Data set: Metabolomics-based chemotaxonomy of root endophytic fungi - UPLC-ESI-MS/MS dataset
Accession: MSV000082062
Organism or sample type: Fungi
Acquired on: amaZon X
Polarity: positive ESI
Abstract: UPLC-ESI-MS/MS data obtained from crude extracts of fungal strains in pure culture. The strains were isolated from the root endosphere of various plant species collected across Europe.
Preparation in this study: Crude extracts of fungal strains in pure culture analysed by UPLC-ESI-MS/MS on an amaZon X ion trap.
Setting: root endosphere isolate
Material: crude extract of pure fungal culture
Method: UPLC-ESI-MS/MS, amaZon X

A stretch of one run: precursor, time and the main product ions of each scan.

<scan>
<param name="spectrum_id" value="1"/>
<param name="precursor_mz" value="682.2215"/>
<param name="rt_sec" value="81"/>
<data>
<Peak mz="470.0011" i="9"/>
<Peak mz="470.9759" i="4"/>
<Peak mz="471.9829" i="100"/>
<Peak mz="472.1750" i="3"/>
<Peak mz="472.9558" i="30"/>
<Peak mz="473.2039" i="3"/>
<Peak mz="473.9560" i="57"/>
<Peak mz="474.1335" i="6"/>
<Peak mz="474.9769" i="15"/>
</data>
</scan>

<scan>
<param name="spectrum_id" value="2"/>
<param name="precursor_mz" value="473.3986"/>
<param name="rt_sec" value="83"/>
<data>
<Peak mz="173.9281" i="13"/>
<Peak mz="201.9164" i="11"/>
<Peak mz="203.9481" i="18"/>
<Peak mz="219.0432" i="12"/>
<Peak mz="219.8385" i="11"/>
<Peak mz="236.8196" i="11"/>
<Peak mz="245.8095" i="15"/>
<Peak mz="262.8689" i="17"/>
<Peak mz="265.8557" i="13"/>
<Peak mz="280.8488" i="12"/>
<Peak mz="282.8677" i="36"/>
<Peak mz="283.9437" i="15"/>
<Peak mz="335.8751" i="11"/>
<Peak mz="338.8155" i="15"/>
<Peak mz="339.0532" i="14"/>
<Peak mz="376.8939" i="52"/>
<Peak mz="377.8946" i="12"/>
<Peak mz="378.8947" i="64"/>
<Peak mz="379.0477" i="13"/>
<Peak mz="379.9629" i="23"/>
<Peak mz="383.9224" i="13"/>
<Peak mz="394.9472" i="42"/>
<Peak mz="396.8890" i="80"/>
<Peak mz="397.9234" i="29"/>
<Peak mz="399.8684" i="12"/>
<Peak mz="411.8002" i="21"/>
<Peak mz="412.8710" i="26"/>
<Peak mz="413.0302" i="15"/>
<Peak mz="414.9207" i="100"/>
<Peak mz="415.9202" i="53"/>
<Peak mz="424.9180" i="13"/>
<Peak mz="435.8804" i="30"/>
<Peak mz="437.8604" i="35"/>
<Peak mz="438.9329" i="29"/>
<Peak mz="444.9018" i="12"/>
<Peak mz="453.8582" i="59"/>
</data>
</scan>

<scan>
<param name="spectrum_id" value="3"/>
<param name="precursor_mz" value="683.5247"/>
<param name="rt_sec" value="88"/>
<data>
<Peak mz="472.0061" i="31"/>
<Peak mz="473.0365" i="9"/>
<Peak mz="473.9543" i="100"/>
<Peak mz="474.1313" i="7"/>
<Peak mz="474.9734" i="16"/>
</data>
</scan>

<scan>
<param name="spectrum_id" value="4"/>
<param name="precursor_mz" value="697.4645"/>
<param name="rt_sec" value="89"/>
<data>
<Peak mz="443.8835" i="3"/>
<Peak mz="469.9217" i="6"/>
<Peak mz="470.8809" i="2"/>
<Peak mz="471.9515" i="2"/>
<Peak mz="474.0084" i="5"/>
<Peak mz="485.9477" i="20"/>
<Peak mz="487.0009" i="7"/>
<Peak mz="487.9504" i="100"/>
<Peak mz="488.9195" i="15"/>
</data>
</scan>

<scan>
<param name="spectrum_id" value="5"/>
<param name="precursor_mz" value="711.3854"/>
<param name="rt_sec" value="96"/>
<data>
<Peak mz="434.8337" i="2"/>
<Peak mz="463.8896" i="12"/>
<Peak mz="464.7785" i="2"/>
<Peak mz="465.9221" i="6"/>
<Peak mz="466.7752" i="2"/>
<Peak mz="467.9615" i="3"/>
<Peak mz="468.9280" i="2"/>
<Peak mz="473.9683" i="3"/>
<Peak mz="481.8937" i="27"/>
<Peak mz="482.9304" i="6"/>
<Peak mz="483.9227" i="14"/>
<Peak mz="484.7397" i="2"/>
<Peak mz="485.9029" i="5"/>
<Peak mz="486.9732" i="4"/>
<Peak mz="487.9923" i="37"/>
<Peak mz="488.8963" i="3"/>
<Peak mz="499.9105" i="61"/>
<Peak mz="500.3241" i="5"/>
<Peak mz="500.9181" i="14"/>
<Peak mz="501.9331" i="100"/>
<Peak mz="502.9259" i="14"/>
<Peak mz="503.9568" i="6"/>
<Peak mz="577.1718" i="3"/>
</data>
</scan>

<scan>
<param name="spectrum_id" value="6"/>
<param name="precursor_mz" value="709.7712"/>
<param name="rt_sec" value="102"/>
<data>
<Peak mz="433.8167" i="2"/>
<Peak mz="436.8654" i="2"/>
<Peak mz="455.8322" i="4"/>
<Peak mz="461.9140" i="23"/>
<Peak mz="462.8767" i="6"/>
<Peak mz="463.8623" i="13"/>
<Peak mz="464.8306" i="4"/>
<Peak mz="465.0406" i="4"/>
<Peak mz="465.8632" i="3"/>
<Peak mz="467.9390" i="14"/>
<Peak mz="468.8331" i="4"/>
<Peak mz="469.9243" i="7"/>
<Peak mz="479.8536" i="9"/>
<Peak mz="480.0204" i="2"/>
<Peak mz="480.8414" i="4"/>
<Peak mz="481.9043" i="51"/>
<Peak mz="482.8697" i="12"/>
<Peak mz="483.8632" i="7"/>
<Peak mz="485.9259" i="24"/>
<Peak mz="486.0462" i="3"/>
<Peak mz="486.9054" i="9"/>
<Peak mz="487.9485" i="14"/>
<Peak mz="489.0191" i="2"/>
<Peak mz="497.9102" i="21"/>
<Peak mz="498.9453" i="7"/>
<Peak mz="499.2324" i="2"/>
<Peak mz="499.9072" i="100"/>
<Peak mz="500.2101" i="5"/>
<Peak mz="500.5473" i="3"/>
<Peak mz="500.8982" i="22"/>
<Peak mz="501.9277" i="30"/>
<Peak mz="502.9566" i="5"/>
<Peak mz="577.0186" i="3"/>
</data>
</scan>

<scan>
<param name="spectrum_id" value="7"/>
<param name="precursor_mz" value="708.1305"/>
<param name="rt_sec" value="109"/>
<data>
<Peak mz="446.7853" i="2"/>
<Peak mz="461.8248" i="10"/>
<Peak mz="462.8741" i="9"/>
<Peak mz="463.8686" i="21"/>
<Peak mz="464.9069" i="6"/>
<Peak mz="467.8914" i="5"/>
<Peak mz="469.9284" i="2"/>
<Peak mz="479.9307" i="7"/>
<Peak mz="480.7657" i="3"/>
<Peak mz="481.9000" i="41"/>
<Peak mz="482.8810" i="10"/>
<Peak mz="485.6873" i="2"/>
<Peak mz="485.9597" i="8"/>
<Peak mz="497.9257" i="18"/>
<Peak mz="498.9241" i="13"/>
<Peak mz="499.9155" i="100"/>
<Peak mz="500.2485" i="5"/>
<Peak mz="500.9350" i="20"/>
<Peak mz="524.0599" i="2"/>
<Peak mz="577.1584" i="2"/>
</data>
</scan>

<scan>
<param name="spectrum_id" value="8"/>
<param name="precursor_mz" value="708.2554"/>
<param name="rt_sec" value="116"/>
<data>
<Peak mz="417.8029" i="4"/>
<Peak mz="423.9283" i="2"/>
<Peak mz="435.9738" i="8"/>
<Peak mz="461.8342" i="3"/>
<Peak mz="462.9040" i="3"/>
<Peak mz="463.8817" i="17"/>
<Peak mz="463.9842" i="2"/>
<Peak mz="464.8801" i="9"/>
<Peak mz="469.9247" i="6"/>
<Peak mz="471.9236" i="2"/>
<Peak mz="479.8969" i="3"/>
<Peak mz="480.7011" i="2"/>
<Peak mz="481.8972" i="24"/>
<Peak mz="482.8436" i="15"/>
<Peak mz="484.8973" i="4"/>
<Peak mz="485.8984" i="6"/>
<Peak mz="486.9694" i="3"/>
<Peak mz="487.9060" i="2"/>
<Peak mz="496.8799" i="5"/>
<Peak mz="497.9181" i="9"/>
<Peak mz="498.9556" i="8"/>
<Peak mz="499.9122" i="100"/>
<Peak mz="500.2790" i="2"/>
<Peak mz="500.9260" i="21"/>
<Peak mz="501.8940" i="4"/>
<Peak mz="541.0219" i="2"/>
<Peak mz="556.3130" i="2"/>
<Peak mz="603.3029" i="2"/>
<Peak mz="664.5538" i="3"/>
<Peak mz="689.0845" i="3"/>
</data>
</scan>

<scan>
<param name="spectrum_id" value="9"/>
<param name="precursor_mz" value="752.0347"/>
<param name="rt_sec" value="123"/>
<data>
<Peak mz="333.9224" i="2"/>
<Peak mz="335.0090" i="5"/>
<Peak mz="335.9631" i="3"/>
<Peak mz="351.8623" i="2"/>
<Peak mz="426.3655" i="3"/>
<Peak mz="434.9962" i="2"/>
<Peak mz="449.9917" i="3"/>
<Peak mz="451.9559" i="11"/>
<Peak mz="452.9678" i="6"/>
<Peak mz="453.8972" i="2"/>
<Peak mz="463.9297" i="3"/>
<Peak mz="467.8782" i="3"/>
<Peak mz="469.9248" i="100"/>
<Peak mz="470.8857" i="29"/>
<Peak mz="471.9097" i="61"/>
<Peak mz="472.9706" i="16"/>
<Peak mz="473.9867" i="3"/>
<Peak mz="481.8700" i="3"/>
<Peak mz="498.4211" i="2"/>
<Peak mz="500.0402" i="5"/>
<Peak mz="501.8968" i="2"/>
<Peak mz="524.9702" i="3"/>
<Peak mz="541.6290" i="5"/>
<Peak mz="542.0559" i="60"/>
<Peak mz="542.8625" i="12"/>
<Peak mz="543.1147" i="16"/>
<Peak mz="543.7705" i="3"/>
<Peak mz="544.0824" i="49"/>
<Peak mz="544.5674" i="3"/>
<Peak mz="545.0966" i="8"/>
<Peak mz="560.2406" i="2"/>
<Peak mz="606.3032" i="2"/>
</data>
</scan>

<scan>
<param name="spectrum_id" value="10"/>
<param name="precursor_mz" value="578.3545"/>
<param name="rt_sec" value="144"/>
<data>
<Peak mz="243.8343" i="11"/>
<Peak mz="275.7721" i="6"/>
<Peak mz="316.9598" i="14"/>
<Peak mz="319.7404" i="7"/>
<Peak mz="322.8028" i="10"/>
<Peak mz="341.8020" i="5"/>
<Peak mz="357.8656" i="32"/>
<Peak mz="360.7406" i="12"/>
<Peak mz="373.8344" i="17"/>
<Peak mz="415.8034" i="14"/>
<Peak mz="443.7094" i="9"/>
<Peak mz="444.8064" i="30"/>
<Peak mz="461.8945" i="4"/>
<Peak mz="462.9532" i="81"/>
<Peak mz="465.8431" i="24"/>
<Peak mz="477.9149" i="100"/>
<Peak mz="478.9265" i="70"/>
<Peak mz="479.8409" i="13"/>
<Peak mz="482.0215" i="13"/>
<Peak mz="488.3661" i="24"/>
<Peak mz="491.8988" i="3"/>
<Peak mz="493.9280" i="7"/>
<Peak mz="510.9590" i="9"/>
<Peak mz="519.8391" i="5"/>
<Peak mz="520.0060" i="6"/>
<Peak mz="520.9390" i="69"/>
<Peak mz="521.2910" i="8"/>
<Peak mz="521.9272" i="81"/>
<Peak mz="534.8341" i="13"/>
<Peak mz="538.4589" i="7"/>
<Peak mz="538.7439" i="13"/>
<Peak mz="545.0217" i="15"/>
<Peak mz="549.0529" i="12"/>
<Peak mz="549.8640" i="5"/>
<Peak mz="561.0829" i="4"/>
<Peak mz="568.5841" i="6"/>
</data>
</scan>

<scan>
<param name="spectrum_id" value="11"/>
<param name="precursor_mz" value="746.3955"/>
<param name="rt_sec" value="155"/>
<data>
<Peak mz="333.8669" i="2"/>
<Peak mz="334.0416" i="2"/>
<Peak mz="334.8949" i="3"/>
<Peak mz="429.8289" i="5"/>
<Peak mz="445.9913" i="3"/>
<Peak mz="447.8891" i="11"/>
<Peak mz="448.8452" i="4"/>
<Peak mz="463.9516" i="4"/>
<Peak mz="464.9557" i="3"/>
<Peak mz="465.8945" i="100"/>
<Peak mz="466.8882" i="25"/>
<Peak mz="467.8074" i="2"/>
<Peak mz="516.3226" i="2"/>
<Peak mz="521.9918" i="5"/>
<Peak mz="536.7982" i="3"/>
<Peak mz="537.7133" i="8"/>
<Peak mz="538.0859" i="7"/>
<Peak mz="538.2954" i="4"/>
<Peak mz="538.7469" i="3"/>
<Peak mz="539.0352" i="6"/>
<Peak mz="539.2828" i="2"/>
<Peak mz="540.0980" i="78"/>
<Peak mz="541.0076" i="19"/>
<Peak mz="726.6826" i="3"/>
</data>
</scan>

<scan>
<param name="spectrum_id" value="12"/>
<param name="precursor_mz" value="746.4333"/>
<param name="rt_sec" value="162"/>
<data>
<Peak mz="258.9563" i="18"/>
<Peak mz="335.9592" i="6"/>
<Peak mz="403.7720" i="5"/>
<Peak mz="415.8657" i="6"/>
<Peak mz="418.8657" i="4"/>
<Peak mz="429.8267" i="67"/>
<Peak mz="430.8021" i="22"/>
<Peak mz="431.0993" i="5"/>
<Peak mz="447.8477" i="28"/>
<Peak mz="448.8862" i="9"/>
<Peak mz="455.7404" i="4"/>
<Peak mz="463.8950" i="6"/>
<Peak mz="465.8729" i="100"/>
<Peak mz="466.2726" i="4"/>
<Peak mz="466.9551" i="39"/>
<Peak mz="471.9594" i="8"/>
<Peak mz="489.9617" i="5"/>
<Peak mz="505.0226" i="7"/>
<Peak mz="516.0278" i="5"/>
<Peak mz="521.9234" i="12"/>
<Peak mz="523.1158" i="6"/>
<Peak mz="535.0228" i="6"/>
<Peak mz="537.9713" i="7"/>
<Peak mz="538.7898" i="8"/>
<Peak mz="539.0296" i="20"/>
<Peak mz="539.5513" i="8"/>
<Peak mz="540.0972" i="48"/>
<Peak mz="541.0766" i="24"/>
<Peak mz="541.9670" i="17"/>
<Peak mz="586.1155" i="6"/>
<Peak mz="621.0534" i="5"/>
<Peak mz="726.7845" i="14"/>
<Peak mz="727.1431" i="8"/>
<Peak mz="727.5567" i="7"/>
<Peak mz="727.9208" i="12"/>
<Peak mz="728.9918" i="6"/>
</data>
</scan>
